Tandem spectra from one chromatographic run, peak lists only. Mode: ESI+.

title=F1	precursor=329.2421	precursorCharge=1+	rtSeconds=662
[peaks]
329.2423,100%
311.2612,65%
253.0798,22%
312.2745,17%
255.2206,13%
293.0683,13%
250.9602,12%
271.1113,12%
283.1346,10%
242.1714,9%
269.2255,7%
247.0069,7%
268.2973,6%
241.1236,6%
301.3760,6%
187.1945,5%
266.2024,5%
315.1510,5%
117.1509,5%
287.2318,4%
245.1411,4%
297.2666,4%
131.0652,3%
237.2902,3%
227.1471,3%
159.0798,3%
137.0756,3%
213.0937,3%

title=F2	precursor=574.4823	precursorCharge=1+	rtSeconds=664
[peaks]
557.5006,100%
279.2213,15%
277.2599,14%
539.5752,10%
556.4489,9%
295.2602,7%
515.3438,7%
521.5536,5%
555.4889,5%

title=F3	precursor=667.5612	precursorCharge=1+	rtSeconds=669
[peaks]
585.1907,100%
649.3708,87%
609.4219,73%
635.4174,73%
607.2367,68%
604.4391,55%
659.0053,51%
650.4405,51%
527.1803,46%
583.2397,32%
586.1801,32%
582.3235,27%
614.9690,22%
608.4028,20%
565.1005,19%
580.5997,18%
551.1702,17%
660.8114,17%
491.4773,17%
628.8123,16%
631.8222,15%
625.3320,14%
579.5201,14%
490.3799,14%
465.2199,13%
647.5540,13%
528.2264,13%
605.2339,12%

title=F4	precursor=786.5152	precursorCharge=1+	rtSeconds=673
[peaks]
701.3575,100%
184.0479,39%
702.4316,35%
704.3601,23%
705.3452,19%
769.5555,13%
727.4655,13%
546.4370,13%
729.3744,12%
726.4462,10%
728.5247,9%
617.3499,9%
619.2618,7%
725.4744,6%
646.2006,6%
742.6474,5%
666.5146,5%
626.5021,4%
731.0046,4%
485.4572,4%
671.5242,4%
625.5228,4%
743.4384,4%
768.5142,4%
350.1776,3%
544.3577,3%
686.6172,3%

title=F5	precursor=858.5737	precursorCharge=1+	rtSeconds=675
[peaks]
777.3470,100%
773.3770,92%
776.2544,84%
798.6143,58%
840.5193,40%
801.4727,32%
841.4753,29%
802.4585,25%
698.3463,22%
800.6519,22%
715.1779,20%
799.5622,18%
774.3339,17%
814.6024,15%
640.3949,14%
723.5414,14%
763.4330,13%
839.8097,12%
772.6807,11%
746.6235,10%
740.4921,10%
815.3926,10%
308.0364,10%
729.3987,10%
682.6326,8%
823.6539,8%
822.3266,8%
456.3622,8%

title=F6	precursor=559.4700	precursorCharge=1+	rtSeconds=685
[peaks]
541.4655,100%
559.4650,54%
523.4561,42%
279.1851,21%
417.4354,15%
333.2327,13%
447.3111,11%
403.3217,10%
305.2244,10%
475.3330,10%
489.3842,10%
542.4483,10%
319.3337,9%
461.3921,9%
375.2949,8%
505.5068,7%
425.3797,7%
389.4103,6%
411.3522,6%
540.4344,6%
429.3539,5%
415.3962,5%
431.4200,5%
291.2684,5%
293.3118,5%
347.2886,5%
397.3736,4%
433.3224,4%

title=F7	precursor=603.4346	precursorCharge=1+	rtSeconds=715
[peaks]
324.2239,100%
325.2150,80%
323.2263,68%
322.2546,17%
267.1085,15%
585.5355,15%
321.2674,13%
584.7191,9%
547.2622,9%
326.3260,4%
545.4350,3%

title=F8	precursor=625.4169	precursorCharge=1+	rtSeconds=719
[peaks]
323.1473,100%
607.4229,99%
325.2363,72%
343.2727,65%
344.2850,54%
567.4516,45%
565.3672,39%
345.2585,29%
543.2142,29%

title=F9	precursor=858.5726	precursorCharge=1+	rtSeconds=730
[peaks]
773.4284,100%
776.3410,58%
798.6465,57%
799.4890,53%
800.6251,48%
840.5710,41%
739.4642,38%
813.4556,28%
823.6295,26%
777.4259,24%
796.3438,22%
755.6862,22%
801.5002,20%
785.4735,19%
841.5485,17%
675.7894,14%
826.4833,14%
822.7183,13%
741.4529,13%
627.4830,13%
512.1898,13%
580.2927,12%
625.4774,11%
803.9067,11%
757.4572,10%
820.3022,10%
814.7354,10%
717.7490,10%

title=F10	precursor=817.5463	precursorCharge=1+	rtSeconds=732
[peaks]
632.3177,100%
576.2192,90%
688.2906,21%
631.7007,15%
219.1042,12%
575.0457,3%

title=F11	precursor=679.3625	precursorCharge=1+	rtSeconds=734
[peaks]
619.3602,100%
621.5895,70%
662.5434,50%
620.9577,30%
661.6187,26%
597.4731,20%
594.5959,16%
636.5183,12%
593.6339,11%
557.8322,10%
647.5770,9%
526.0831,9%
497.2319,8%
604.6683,8%
574.4638,7%
237.2464,7%
205.2538,7%
231.1037,7%
563.2584,6%
643.4757,6%
644.4518,6%
367.3979,6%
623.3557,5%
483.5286,5%
489.3291,5%
559.4330,5%
611.4946,5%
615.7022,5%

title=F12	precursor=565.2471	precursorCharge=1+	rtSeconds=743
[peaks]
104.1068,100%
184.0733,23%
509.1843,19%
223.0518,17%
279.1142,14%
271.2053,13%
453.1230,13%
565.2480,12%
215.1431,9%
105.1101,6%
335.1771,5%
124.9999,4%
377.0894,4%

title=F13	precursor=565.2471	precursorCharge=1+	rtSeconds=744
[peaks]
509.2545,100%
335.1111,22%
547.4299,12%
271.2307,10%
453.0360,10%
483.1909,5%
546.3424,5%
241.2204,4%
279.1219,4%
507.0280,4%
215.1329,4%
548.4336,3%

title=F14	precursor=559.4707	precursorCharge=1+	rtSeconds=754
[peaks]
541.4307,100%
523.4156,40%
417.2993,17%
542.4341,13%
461.3088,12%
475.2736,12%
505.4661,11%
447.3865,10%
403.2859,10%
305.1455,9%
375.2177,9%
279.2450,8%
389.2772,8%
319.1785,7%
333.2453,7%
425.3302,7%
291.1737,7%
524.4757,7%
489.3652,6%
361.3280,6%
347.3323,6%
411.2884,6%
293.2206,5%
371.3570,5%
429.4165,5%
433.3710,5%
265.2096,5%
415.3190,5%

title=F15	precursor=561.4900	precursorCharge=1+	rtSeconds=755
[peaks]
543.5142,100%
525.4916,36%
419.3999,19%
463.3846,17%
417.4616,15%
405.3932,15%
449.4622,14%
544.5079,12%
477.3189,12%
431.3666,12%
321.3035,9%
293.2459,9%
391.3338,9%
307.2671,8%
542.5660,7%
435.4112,7%
433.4216,7%
445.4264,6%
403.4305,5%
279.2180,4%
507.6143,4%
413.4250,4%
526.5159,3%
335.3365,3%
377.3622,3%
524.5648,3%

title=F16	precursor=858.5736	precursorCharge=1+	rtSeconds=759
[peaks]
720.5484,100%
777.3154,37%
773.3636,30%
799.3099,18%
798.3249,17%
840.5768,15%
841.5493,12%
800.4622,11%
801.2805,10%
776.2853,10%
814.3915,9%
774.1948,8%
485.3421,7%
802.3719,6%
626.4280,6%
733.4326,6%
823.3206,5%
827.9606,5%
718.1367,5%
822.4857,5%
719.3612,5%
715.4347,5%
505.1896,4%
601.5930,4%
742.4612,4%
704.5312,4%
510.1022,4%
422.0806,4%

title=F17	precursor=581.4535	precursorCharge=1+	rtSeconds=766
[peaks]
581.4589,100%
302.1372,44%
303.2502,12%
563.5366,11%
301.2530,7%
545.5466,6%
525.1525,4%
562.7056,2%
549.2178,2%
521.1884,2%
497.0884,1%
496.1032,1%

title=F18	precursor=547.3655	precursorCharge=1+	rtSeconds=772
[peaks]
529.4693,100%
530.4125,22%
528.3995,21%
489.2737,19%
419.2935,12%
503.2735,12%
423.7723,9%
511.2428,8%
487.4074,8%
462.9598,7%
464.8789,7%
462.0359,7%
515.3675,7%
371.0979,6%
449.3372,6%
414.7800,5%
435.4041,5%
279.3434,5%
505.2021,5%
445.0059,4%
504.4611,4%
361.4184,4%
184.1118,4%
428.3584,4%
265.2228,4%
488.2392,3%
309.0890,3%
411.1207,3%

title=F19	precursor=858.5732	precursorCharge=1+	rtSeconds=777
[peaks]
858.5695,100%
777.2596,66%
773.5931,40%
841.5613,37%
840.5518,36%
798.3947,33%
772.8610,24%
800.6326,21%
799.3922,18%
801.4564,14%
640.5143,14%
518.4728,11%
758.8483,10%
617.4709,9%
485.2668,9%
738.4487,9%
527.1583,9%
814.5543,8%
742.4581,8%
796.7961,7%
836.2136,7%
743.1349,7%
774.7883,7%
668.8304,7%
741.0371,7%
654.2179,7%
785.5789,7%
723.1289,7%

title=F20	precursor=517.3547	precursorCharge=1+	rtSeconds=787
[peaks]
499.5277,100%
481.5216,18%
467.3532,17%
457.3670,11%
434.9562,7%
500.4068,6%
489.5053,6%
485.5170,6%
459.1371,5%
432.0414,5%
433.1489,4%
291.3458,4%
361.2912,3%

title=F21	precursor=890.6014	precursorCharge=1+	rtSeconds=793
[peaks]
805.4308,100%
808.4624,93%
832.5090,44%
809.4043,36%
830.4771,29%
859.9150,25%
848.3777,22%
833.2690,22%
831.3026,20%
873.1331,18%
747.4186,17%
828.5607,13%
636.4408,12%
847.0446,12%
855.5922,12%
517.1482,12%
690.6783,11%
846.1290,10%
707.5295,10%
530.2232,10%
696.2518,9%
588.2094,9%
774.7106,8%
771.3315,8%
829.5373,8%
714.4340,8%
858.5143,8%
806.4279,8%

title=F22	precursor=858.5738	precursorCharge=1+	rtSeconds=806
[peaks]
773.5353,100%
777.4842,77%
799.1865,63%
800.1719,56%
776.6093,39%
733.3413,34%
801.1432,34%
840.4093,33%
742.3524,23%
439.1400,23%
440.2373,21%
518.5175,20%
774.4745,20%
729.3184,20%
602.3663,19%
756.0327,18%
801.9693,18%
603.7191,16%
798.0516,15%
703.3620,15%
814.5512,15%
713.7383,14%
760.5825,13%
771.6326,13%
704.7107,12%
841.5393,12%
762.4133,12%
717.4577,11%

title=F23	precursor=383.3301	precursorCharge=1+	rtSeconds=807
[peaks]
365.2654,100%
325.1046,26%
301.0509,23%
323.0069,21%
297.7234,19%
157.1600,18%
163.1505,18%
253.2407,17%
177.2289,13%
299.0869,12%
339.1891,10%
327.2334,9%
366.2309,9%
127.0295,9%
243.1842,8%
151.1579,8%
309.1465,8%
81.0869,7%
123.0620,7%
175.1826,7%
355.2655,6%
201.2259,6%
233.0633,6%
239.2632,6%
185.0436,6%
311.0655,5%
197.1157,5%
289.2375,5%

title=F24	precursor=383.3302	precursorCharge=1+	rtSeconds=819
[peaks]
365.3784,100%
323.0650,29%
366.4501,22%
247.1794,18%
157.1041,16%
271.2260,15%
325.1945,14%
299.0858,14%
239.2858,11%
301.3741,10%
255.2304,10%
253.2611,8%
159.1853,7%
342.2178,7%
324.1623,7%
229.2108,7%
273.2513,7%
309.3690,6%
327.2203,6%
171.1783,6%
133.0274,6%
283.2572,6%
175.2146,6%
355.3982,6%
163.1366,5%
183.2124,5%
201.1125,5%
243.1641,5%

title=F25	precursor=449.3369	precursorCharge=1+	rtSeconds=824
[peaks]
431.3873,100%
417.4006,80%
413.4865,31%
367.0396,31%
365.0067,21%
432.2744,20%
364.0107,18%
391.1100,17%
349.2434,15%
389.4264,14%
377.2708,12%
319.3062,10%
392.3314,9%
408.0901,9%
421.3337,9%
416.4910,9%
368.0430,9%
333.3032,8%
371.4367,7%
233.2395,7%
139.0191,6%
385.3688,6%
390.1660,6%
199.2072,6%
440.7707,5%
357.2656,5%
405.3408,5%
297.2906,5%

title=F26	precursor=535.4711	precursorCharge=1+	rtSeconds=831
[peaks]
535.4781,100%
209.2075,62%
253.2396,41%
191.1623,15%
135.0761,15%
121.0896,11%
461.4803,11%
265.2347,10%
235.2138,8%
151.0961,5%
517.5569,4%
137.0918,4%
149.1497,4%
139.0866,3%
153.1773,2%
165.1667,2%

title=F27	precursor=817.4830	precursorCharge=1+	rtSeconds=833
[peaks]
282.9403,100%
535.4252,32%
557.4319,29%
575.4243,5%

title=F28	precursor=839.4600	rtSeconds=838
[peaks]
286.9655,100%
720.6859,12%
821.5193,5%
569.2225,5%
780.5908,5%
696.5605,4%

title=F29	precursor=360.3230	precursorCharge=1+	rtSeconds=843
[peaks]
360.3178,100%
274.7882,30%
302.9070,25%
342.2817,17%
300.8156,16%
325.1122,11%
269.2422,11%
304.2204,10%
341.3013,9%
343.9424,7%
290.0807,7%
263.9140,6%
219.0471,6%
226.2810,6%
319.9412,6%
277.9374,6%
279.0306,6%
215.1284,5%
228.1846,4%
240.1665,3%
259.9264,3%
230.2911,3%
286.2956,3%
216.1039,3%
330.1965,3%
181.1677,3%
261.1214,2%
315.3571,2%

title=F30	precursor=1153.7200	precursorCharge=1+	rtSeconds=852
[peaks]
1071.1993,100%
1139.7117,79%
1068.8158,69%
1111.2783,60%
1124.2660,57%
1073.7817,54%
1122.8047,53%
1068.1997,52%
1094.1200,51%
720.4488,48%
1135.7826,46%
655.9216,46%
799.4269,40%
867.5953,39%
1109.4506,35%
1093.5132,33%
929.6439,33%
578.4362,32%
1071.8473,31%
972.4198,31%
1053.8533,29%
669.1695,29%
635.2043,24%
898.2308,22%
901.1148,21%
1131.0933,20%
768.4541,19%
731.3989,18%

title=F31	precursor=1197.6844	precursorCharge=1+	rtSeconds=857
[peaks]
336.0666,100%
884.6055,50%
1197.6814,11%
1179.6705,10%
132.9871,4%
704.5416,3%
226.0686,3%

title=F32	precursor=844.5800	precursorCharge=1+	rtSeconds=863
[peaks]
759.4984,100%
785.4639,82%
762.2613,56%
786.3860,46%
184.0214,43%
644.3265,40%
788.5634,40%
264.3109,37%
826.8028,32%
520.6159,30%
784.4170,28%
762.9679,16%
827.7049,15%
682.6470,14%
808.8069,13%
610.4729,12%
813.8154,12%
602.6597,11%
822.8248,11%
626.1371,10%
787.0323,10%
504.4190,10%
668.6160,9%
663.2866,9%
566.2634,8%
753.0025,8%
645.7128,8%
457.4747,8%

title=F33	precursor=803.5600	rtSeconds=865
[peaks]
219.1743,100%
220.1776,84%
221.1806,18%
184.0733,7%

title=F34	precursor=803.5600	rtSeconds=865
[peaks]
219.1031,100%
220.1114,77%
786.4974,34%
221.1128,19%
785.8780,17%
730.3568,10%
203.0871,7%
204.0646,4%
729.2969,4%
784.6507,4%

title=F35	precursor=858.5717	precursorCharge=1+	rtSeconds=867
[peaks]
640.3188,100%
773.2952,34%
776.6107,21%
841.3276,21%
798.8032,21%
799.6277,20%
774.1854,20%
673.8246,14%
800.5154,11%
840.4271,10%
837.0171,9%
835.9935,8%
722.5508,8%
822.4588,8%
422.2681,8%
820.3124,7%
737.8759,7%
604.2352,6%
814.5203,6%
812.5862,6%
809.9280,6%
595.8487,5%
843.8601,5%
688.3545,5%
337.1942,5%
738.4913,5%
619.4666,5%
221.1389,5%

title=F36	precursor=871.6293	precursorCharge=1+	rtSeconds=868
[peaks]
219.0559,100%
786.3607,40%
811.4912,37%
813.1795,28%
787.2806,26%
853.6363,23%
769.2559,19%
789.4542,16%
701.4210,13%
728.7862,12%
807.3845,12%
828.4221,12%
753.3280,11%
829.1492,10%
825.2007,10%
731.4257,10%
775.2588,10%
847.7783,9%
757.1229,9%
609.5104,8%
840.3964,8%
773.6763,7%
595.0070,7%
755.8019,7%
830.4130,6%
837.6578,6%
782.7048,6%
839.6329,6%

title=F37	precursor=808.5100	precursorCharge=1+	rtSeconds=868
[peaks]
808.5140,100%
370.1738,50%
589.3440,40%
371.1769,35%
152.0066,19%
588.3406,16%
219.1743,12%
241.1563,11%
590.3463,8%
220.1777,6%
242.1599,6%
372.1790,4%

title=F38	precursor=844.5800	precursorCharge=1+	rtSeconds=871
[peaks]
762.4931,100%
785.4666,86%
826.8393,65%
624.7943,40%
786.8596,33%
771.1602,32%
801.1025,31%
758.8851,30%
607.4838,29%
504.5797,29%
749.3287,28%
674.7190,28%
802.7982,27%
644.3091,27%
800.3693,26%
798.5591,25%
773.7122,24%
520.4049,24%
682.4863,24%
219.2052,23%
781.4843,21%
783.6509,20%
264.1564,20%
184.0045,19%
645.6414,18%
221.1166,18%
720.6867,17%
741.8087,16%

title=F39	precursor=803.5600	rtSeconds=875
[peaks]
219.1742,100%
220.1777,72%
184.0732,33%
221.1809,17%
185.0770,7%
721.5199,4%
128.9531,4%
169.0816,4%
140.8901,3%
572.5868,3%
203.1418,3%
430.1101,3%

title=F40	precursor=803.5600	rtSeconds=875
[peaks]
219.1695,100%
220.1473,82%
786.5814,43%
785.5600,22%
221.1567,20%
721.6095,16%
803.5609,10%
204.1784,7%
730.6141,6%
729.8033,6%
745.5894,4%
203.1447,4%
718.0505,4%
562.2627,3%
184.1034,3%

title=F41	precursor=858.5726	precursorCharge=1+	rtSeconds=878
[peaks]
773.4824,100%
798.5469,58%
777.2435,35%
840.6939,35%
841.6849,32%
800.7103,30%
799.5562,29%
673.7247,27%
776.2189,26%
789.9100,20%
795.0006,20%
713.6336,19%
774.4253,19%
602.4413,17%
601.5446,15%
534.7173,15%
796.7941,14%
810.8885,13%
354.9782,12%
656.8713,12%
795.8676,11%
628.8010,11%
814.7471,11%
586.4249,11%
823.6553,10%
547.2762,10%
664.9761,9%
556.4323,9%

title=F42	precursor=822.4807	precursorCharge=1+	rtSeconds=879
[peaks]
766.4398,100%
184.0733,57%
604.3339,42%
370.1732,34%
257.1508,28%
639.5567,27%
386.1693,25%
548.2740,19%
588.3406,12%
219.1743,11%
639.4846,9%
330.1063,8%
152.0070,7%
128.9531,5%
241.1564,5%
320.8417,4%
203.8103,4%
319.0505,3%
276.0046,3%
614.0521,3%
283.0969,3%
161.0862,3%
348.2234,3%
330.3983,3%

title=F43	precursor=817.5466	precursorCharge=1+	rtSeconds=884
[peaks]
463.2186,100%
461.2029,96%
219.1742,89%
184.0732,50%
128.9535,28%
470.2264,14%
576.2650,12%
441.5217,11%
324.0617,11%
641.9987,11%
364.1809,11%
284.8328,10%
244.8967,10%
175.0959,10%
332.9883,9%
100.9613,9%
136.8317,9%
350.3848,9%
133.8270,9%

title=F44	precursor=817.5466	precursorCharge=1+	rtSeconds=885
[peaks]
219.1285,100%
744.3173,48%
463.1440,24%
461.1907,20%
688.3882,15%
632.2604,15%
735.3727,14%
757.3455,12%
687.5845,8%
799.5273,8%
203.1051,8%
800.5820,6%
732.1844,5%
759.5189,5%
576.4229,4%
758.3536,3%
575.7667,3%

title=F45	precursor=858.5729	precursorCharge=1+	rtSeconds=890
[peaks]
773.3661,100%
800.6474,84%
799.5272,75%
798.6776,53%
777.2662,44%
826.7932,30%
840.7805,28%
814.0996,23%
822.5446,23%
713.5383,23%
776.4510,22%
815.1723,21%
836.3820,21%
774.1403,20%
742.7744,19%
765.8297,18%
849.5544,17%
675.4836,16%
715.5858,16%
734.8538,16%
841.7932,15%
771.5969,13%
663.4421,12%
754.6432,12%
466.3575,12%
722.8203,11%
681.7242,11%
321.3727,11%

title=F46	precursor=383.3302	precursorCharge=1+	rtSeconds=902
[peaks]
365.2132,100%
247.2246,30%
300.9094,23%
157.0604,23%
366.4314,18%
323.1401,18%
239.1873,16%
324.2683,16%
163.0750,15%
253.2454,14%
309.2252,14%
95.1240,13%
355.2059,12%
347.2296,10%
271.1784,10%
325.1562,9%
287.2661,9%
298.9098,9%
243.1934,8%
277.1861,8%
173.0800,7%
227.1821,7%
295.1909,7%
197.2216,7%
229.1314,7%
341.1488,6%
259.1969,6%
149.0200,6%

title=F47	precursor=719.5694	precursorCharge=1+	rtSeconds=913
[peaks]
465.3002,100%
701.4770,18%
183.9968,16%
661.5052,6%
660.3763,3%
659.2511,3%
599.4949,3%
437.2486,3%

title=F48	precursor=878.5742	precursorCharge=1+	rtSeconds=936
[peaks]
287.0172,100%
818.7988,79%
840.7018,69%
793.6569,61%
618.6039,60%
796.6669,46%
579.5229,40%
605.4870,40%
820.5591,38%
791.4739,37%
846.7631,35%
794.3403,28%
737.1190,27%
826.7142,26%
860.0356,24%
833.0077,24%
861.6944,24%
636.4703,22%
819.7106,21%
598.4938,20%
824.6277,20%
792.4167,18%
682.1936,16%
749.3875,16%
833.9053,16%
762.4260,15%
837.1727,13%
597.4074,13%

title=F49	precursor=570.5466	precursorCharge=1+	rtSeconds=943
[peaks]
272.2391,100%
225.1205,47%
254.2907,17%
496.4695,14%
328.2752,14%
135.0322,8%
122.9994,5%
149.0668,5%
207.2447,4%
121.0940,4%
172.1429,4%
158.1138,3%
151.1675,3%
163.1096,3%
137.0787,3%

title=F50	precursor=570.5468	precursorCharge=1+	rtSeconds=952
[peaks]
272.2701,100%
514.2648,46%
225.1972,45%
254.2768,17%
328.3240,14%
496.5786,11%
135.0580,10%
513.2884,9%
271.3059,9%
515.3605,7%
552.4676,7%
149.1828,6%
136.9039,6%
158.1434,5%
151.1358,4%
123.1035,4%
458.2480,4%
553.3978,4%
121.1232,4%
172.2182,3%
125.1488,3%

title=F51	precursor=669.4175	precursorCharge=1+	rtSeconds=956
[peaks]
611.4180,100%
651.3561,21%
633.8186,15%
283.2806,12%
583.8089,9%
587.5614,9%
463.2903,8%
586.9271,7%
609.1474,7%
584.7763,6%
608.1292,6%
596.6179,6%
425.2675,5%
469.3528,5%
582.5709,5%
297.1542,5%
563.5046,5%
545.5390,5%
312.2630,4%
643.9005,4%
511.0145,4%
605.4659,4%
429.2476,4%
577.4654,4%
311.3125,4%
430.1881,4%
597.4606,4%
397.3787,4%

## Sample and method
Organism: Homo sapiens
Acquired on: LTQ Velos ETD
Study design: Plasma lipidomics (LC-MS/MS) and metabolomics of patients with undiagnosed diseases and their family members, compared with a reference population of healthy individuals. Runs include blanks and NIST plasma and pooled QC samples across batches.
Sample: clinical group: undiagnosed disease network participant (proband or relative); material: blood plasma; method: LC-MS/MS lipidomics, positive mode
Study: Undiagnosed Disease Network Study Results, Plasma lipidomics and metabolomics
